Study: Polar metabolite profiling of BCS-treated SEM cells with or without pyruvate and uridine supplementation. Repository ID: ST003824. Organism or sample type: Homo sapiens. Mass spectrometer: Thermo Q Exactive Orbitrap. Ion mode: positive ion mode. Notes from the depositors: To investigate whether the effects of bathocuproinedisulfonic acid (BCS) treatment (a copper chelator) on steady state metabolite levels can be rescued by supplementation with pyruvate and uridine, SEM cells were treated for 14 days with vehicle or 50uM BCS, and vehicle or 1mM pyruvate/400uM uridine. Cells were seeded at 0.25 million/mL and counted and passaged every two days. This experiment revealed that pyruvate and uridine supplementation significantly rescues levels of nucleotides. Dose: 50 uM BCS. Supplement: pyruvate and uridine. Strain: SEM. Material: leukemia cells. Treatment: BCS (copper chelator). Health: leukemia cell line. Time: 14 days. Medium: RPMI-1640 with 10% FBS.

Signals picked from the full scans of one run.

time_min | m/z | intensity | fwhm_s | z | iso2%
9.73 | 114.091 | 1.3e6 | 6 | - | -
9.73 | 184.084 | 6.7e5 | 15 | - | -
9.76 | 367.137 | 2.3e7 | 9 | 1 | 2
9.76 | 206.055 | 2.3e6 | 15 | 1 | -
9.76 | 131.118 | 1.9e6 | 25 | - | -
9.76 | 124.999 | 1.1e6 | 9 | - | -
9.76 | 427.103 | 9.0e5 | 9 | 1 | -
9.76 | 389.119 | 6.0e5 | 7 | - | -
9.78 | 184.073 | 2.6e8 | 16 | 1 | 1
9.78 | 139.055 | 1.1e6 | 7 | - | -
9.78 | 185.070 | 8.1e5 | 18 | - | -
9.81 | 262.050 | 7.7e6 | 19 | - | -
9.81 | 114.091 | 1.5e6 | 255 | - | -
9.81 | 134.044 | 1.3e6 | 10 | 1 | -
9.81 | 176.103 | 1.2e6 | 15 | - | -
9.83 | 184.080 | 1.5e6 | 13 | - | -
9.86 | 688.127 | 2.2e6 | 12 | 1 | 11
9.91 | 508.071 | 6.9e6 | 12 | 1 | 8
9.91 | 321.091 | 7.0e5 | 13 | 1 | -
9.93 | 505.068 | 3.6e7 | 13 | 1 | 8
9.93 | 527.050 | 1.2e6 | 15 | 1 | -
9.96 | 173.021 | 1.3e6 | 12 | - | -
9.98 | 477.079 | 6.1e5 | 22 | 1 | -
10.01 | 189.196 | 1.2e6 | 66 | 1 | -
10.01 | 102.127 | 6.1e5 | 138 | - | -
10.06 | 247.092 | 8.9e5 | 12 | 1 | -
10.06 | 250.091 | 7.6e5 | 12 | 1 | -
10.08 | 166.071 | 2.2e7 | 12 | 1 | 1
10.08 | 489.113 | 1.2e6 | 11 | 1 | -
10.11 | 232.081 | 9.7e5 | 20 | 1 | -
10.13 | 428.034 | 3.9e6 | 14 | 1 | 3
10.16 | 210.060 | 7.6e5 | 17 | 1 | -
10.16 | 245.112 | 6.3e5 | 14 | 1 | -
10.18 | 608.087 | 4.9e6 | 12 | 1 | 5
10.18 | 138.055 | 1.6e6 | 11 | 1 | -
10.21 | 204.086 | 3.7e6 | 11 | 1 | -
10.21 | 186.076 | 1.7e6 | 11 | 1 | -
10.21 | 293.097 | 7.3e5 | 12 | 1 | -
10.23 | 630.066 | 9.1e5 | 14 | 1 | -
10.28 | 275.087 | 2.2e6 | 12 | 1 | -
10.31 | 165.088 | 4.3e6 | 18 | - | -
10.33 | 148.060 | 8.3e6 | 6 | 1 | -
10.33 | 130.050 | 6.5e6 | 6 | 1 | -
10.33 | 249.045 | 1.7e6 | 11 | - | -
10.33 | 147.076 | 1.6e6 | 6 | - | -
10.33 | 231.097 | 1.2e6 | 9 | 1 | -
10.33 | 84.044 | 6.7e5 | 6 | - | -
10.33 | 132.065 | 6.3e5 | 6 | - | -
10.36 | 277.138 | 7.5e5 | 9 | 1 | -
10.38 | 88.112 | 8.0e5 | 102 | - | -
10.59 | 263.123 | 3.5e6 | 9 | 1 | -
10.61 | 165.088 | 3.4e6 | 18 | - | -
10.64 | 156.076 | 1.6e6 | 26 | - | -
10.66 | 203.052 | 4.2e6 | 9 | 1 | 1
10.66 | 244.078 | 1.1e6 | 9 | 1 | -
10.66 | 223.074 | 7.9e5 | 11 | - | -
10.77 | 148.060 | 1.7e6 | 6 | 1 | -
10.77 | 130.050 | 1.3e6 | 14 | 1 | -
10.94 | 231.010 | 1.3e6 | 11 | 1 | -
10.97 | 365.080 | 1.3e6 | 17 | 1 | -
10.97 | 210.060 | 8.6e5 | 9 | 1 | -
10.97 | 226.055 | 6.0e5 | 9 | - | -
11.02 | 171.149 | 1.2e6 | 72 | - | -
11.02 | 737.989 | 6.2e5 | 15 | 1 | 18
11.05 | 212.095 | 5.4e6 | 27 | 1 | 4
11.05 | 584.086 | 1.1e6 | 12 | 1 | 6
11.07 | 508.001 | 8.7e6 | 15 | 1 | 3
11.07 | 529.970 | 2.7e6 | 15 | 1 | 16
11.07 | 405.007 | 2.4e6 | 12 | 1 | 3
11.07 | 422.034 | 1.2e6 | 14 | 1 | -
11.07 | 570.995 | 1.1e6 | 15 | 1 | 17
11.12 | 291.129 | 2.1e6 | 12 | 1 | -
11.12 | 136.061 | 1.4e6 | 55 | - | -
11.20 | 177.050 | 2.2e6 | 11 | 1 | -
11.20 | 134.045 | 1.7e6 | 11 | 1 | -
11.25 | 199.032 | 1.8e6 | 11 | 1 | -
11.25 | 148.060 | 7.3e5 | 17 | 1 | -
11.38 | 305.097 | 1.9e6 | 11 | 1 | -
11.38 | 327.078 | 1.4e6 | 11 | 1 | -
11.38 | 350.154 | 6.3e5 | 11 | 1 | -
11.84 | 164.103 | 1.1e6 | 17 | 1 | -
11.91 | 319.075 | 3.6e6 | 11 | 1 | 2
11.97 | 171.149 | 1.1e6 | 8 | - | -
12.04 | 484.974 | 2.2e6 | 15 | 1 | 3
12.04 | 502.001 | 1.5e6 | 15 | 1 | 4
12.04 | 506.942 | 9.5e5 | 17 | 1 | 16
12.20 | 171.149 | 1.1e6 | 14 | - | -
12.35 | 483.990 | 9.4e5 | 17 | 1 | 3
12.45 | 306.092 | 6.4e5 | 11 | 1 | -
12.50 | 133.097 | 1.7e6 | 15 | 1 | -
12.50 | 116.070 | 9.9e5 | 15 | 1 | -
12.53 | 171.149 | 1.0e6 | 21 | - | -
13.22 | 74.096 | 2.2e6 | 268 | - | -
13.46 | 155.127 | 1.2e6 | 6 | - | -
13.54 | 101.071 | 1.1e6 | 70 | 1 | -
13.59 | 155.127 | 4.1e6 | 8 | - | -
13.61 | 137.103 | 2.1e6 | 15 | - | -
13.61 | 130.086 | 9.7e5 | 15 | 1 | -
13.61 | 147.113 | 8.0e5 | 15 | 1 | -
13.66 | 322.075 | 4.7e6 | 11 | 1 | 2
